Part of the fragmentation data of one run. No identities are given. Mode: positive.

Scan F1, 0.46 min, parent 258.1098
60.0816 77
86.0971 176
104.1076 999
125.0003 233
184.0737 106
258.1104 309

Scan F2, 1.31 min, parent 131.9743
69.0707 47
86.0065 46
86.0971 999
90.0557 44
90.9038 80
97.0082 34
99.0039 174
122.0197 296

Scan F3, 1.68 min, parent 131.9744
69.0707 48
86.0065 47
86.0971 999
90.0557 33
90.9038 88
97.0083 52
99.0039 219
122.0196 380

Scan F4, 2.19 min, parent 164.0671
80.9458 32
81.9458 61
82.0145 164
100.0250 999
116.9666 62
117.9666 117
118.0353 256
123.0412 80
139.9823 53
140.9824 197
141.0512 35
146.0605 39
147.0634 49
164.0700 63

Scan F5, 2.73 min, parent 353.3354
85.0290 999
285.2062 47
353.3362 527

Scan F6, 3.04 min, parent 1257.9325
98.9846 44
104.1075 181
125.0001 220
184.0735 999
524.3718 168
734.5695 247
1257.9364 130

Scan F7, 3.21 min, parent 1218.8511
86.0971 230
125.0002 186
184.0738 999
734.5700 273

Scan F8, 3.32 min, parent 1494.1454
125.0000 211
184.0734 999
734.5691 140
760.5839 142
1494.1483 166

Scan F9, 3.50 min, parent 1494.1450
125.0001 213
184.0735 999
734.5692 161
760.5837 159
1494.1482 189

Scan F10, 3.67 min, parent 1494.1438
125.0002 203
184.0737 999
734.5697 156
760.5842 152
1494.1501 213

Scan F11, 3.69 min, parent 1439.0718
125.0002 197
184.0737 999
185.0772 100
734.5699 57
735.5731 72

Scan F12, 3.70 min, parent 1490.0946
125.0002 205
184.0737 999
730.5380 76
760.5843 77

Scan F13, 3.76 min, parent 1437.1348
125.0002 188
184.0737 999
703.5746 84
734.5696 108
1437.1356 91

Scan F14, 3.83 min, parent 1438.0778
125.0001 212
184.0735 999
706.5373 130
732.5534 134
1438.0858 146

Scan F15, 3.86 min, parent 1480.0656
125.0002 206
184.0737 999
732.5541 274

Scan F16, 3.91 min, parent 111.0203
57.9357 36
70.0658 50
78.9996 71
88.0049 999
97.0101 530
100.0113 76
106.0153 68
111.0207 373

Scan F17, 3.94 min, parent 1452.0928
125.0002 195
184.0737 999
720.5565 118
732.5542 122
1452.1085 160

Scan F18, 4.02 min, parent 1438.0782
125.0002 197
184.0737 999
706.5377 160
732.5541 160
1438.0863 191

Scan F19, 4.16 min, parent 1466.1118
125.0001 194
184.0736 999
732.5536 145
734.5693 139
1466.1171 188

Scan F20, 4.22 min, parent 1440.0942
125.0002 197
184.0737 999
706.5378 143
734.5696 147
1440.1025 195

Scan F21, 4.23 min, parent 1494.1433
125.0001 230
184.0735 999
734.5690 150
760.5837 153
1494.1470 193

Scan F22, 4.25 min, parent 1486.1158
125.0002 194
184.0737 999
185.0772 40
734.5697 225

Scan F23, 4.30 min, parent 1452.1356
125.0001 205
184.0737 999
718.5748 126
734.5694 144
1452.1335 184

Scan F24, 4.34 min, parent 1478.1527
125.0002 227
184.0737 999
718.5737 75
734.5695 64
744.5898 54
760.5840 86
1478.1471 180

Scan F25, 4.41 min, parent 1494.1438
125.0001 202
184.0735 999
734.5690 156
760.5836 163
1494.1465 219

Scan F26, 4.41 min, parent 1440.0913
125.0002 214
184.0737 999
706.5372 157
734.5695 174
1440.1041 217

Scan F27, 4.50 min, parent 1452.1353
125.0002 205
184.0737 999
718.5752 108
734.5696 123
1452.1338 166

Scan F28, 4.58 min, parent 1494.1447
125.0001 207
184.0736 999
734.5692 150
760.5840 154
1494.1471 218

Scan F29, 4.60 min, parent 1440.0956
125.0002 213
184.0737 999
706.5380 122
734.5692 126
1440.0994 160

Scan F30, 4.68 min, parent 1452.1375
125.0003 204
184.0738 999
718.5734 89
720.5773 30
732.5553 36
734.5701 106
1452.1343 165

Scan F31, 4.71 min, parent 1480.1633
125.0003 208
184.0738 999
185.0774 31
720.5811 36
732.5540 37
734.5705 70
746.6055 74
760.5848 30
1480.1560 163

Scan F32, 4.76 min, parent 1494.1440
125.0002 239
184.0736 999
185.0772 32
734.5692 126
760.5839 121
1494.1465 195

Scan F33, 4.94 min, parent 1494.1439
125.0002 224
184.0737 999
185.0772 31
734.5693 143
760.5840 154
1494.1467 247

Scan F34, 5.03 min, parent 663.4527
57.0708 531
91.0549 73
147.1172 70
153.0704 33
251.0470 177
327.0784 999
383.1412 664
439.2041 741
495.2672 545
551.3299 579
607.3927 547
663.4553 146

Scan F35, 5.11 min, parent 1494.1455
125.0002 211
184.0737 999
734.5696 139
760.5842 140
1494.1479 223

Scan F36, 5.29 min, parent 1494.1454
125.0002 217
184.0737 999
734.5696 119
760.5842 125
1494.1473 183

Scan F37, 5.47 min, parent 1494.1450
125.0002 220
184.0737 999
734.5694 148
760.5842 143
1494.1482 199

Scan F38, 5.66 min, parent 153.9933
71.9410 187
79.9972 32
80.9960 75
89.0026 391
90.0013 925
92.0063 64
98.0079 181
99.0066 375
101.0117 493
102.0111 72
110.0172 86
112.0184 362
112.9672 163
113.0171 999
117.9600 177
118.9602 58
119.9575 258
120.9656 44
122.0225 40
130.9777 37
133.0327 31
135.9704 74
136.9718 35
137.9680 128
142.9734 69

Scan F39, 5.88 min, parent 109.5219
72.9377 31
77.9995 128
86.0070 40
87.0047 999
96.0099 112
98.0141 39

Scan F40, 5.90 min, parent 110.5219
72.9378 46
77.9994 127
78.9994 42
87.0047 999
88.0049 900
96.0100 102
97.0101 483
99.0144 43
106.0153 32

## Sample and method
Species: Mus musculus
Instrument: Q Exactive Plus
This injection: health: influenza; treatment: influenza A virus infection; extract: methanol-water then dichloromethane-methanol; latitude and longitude as deposited: 35.19 N, 97.44 W; material: lung tissue; method: C8 reverse phase, positive polarity, ddMS2, Q Exactive Plus
Data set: Influenza Lung Plasma Pos ddMS2 05082020
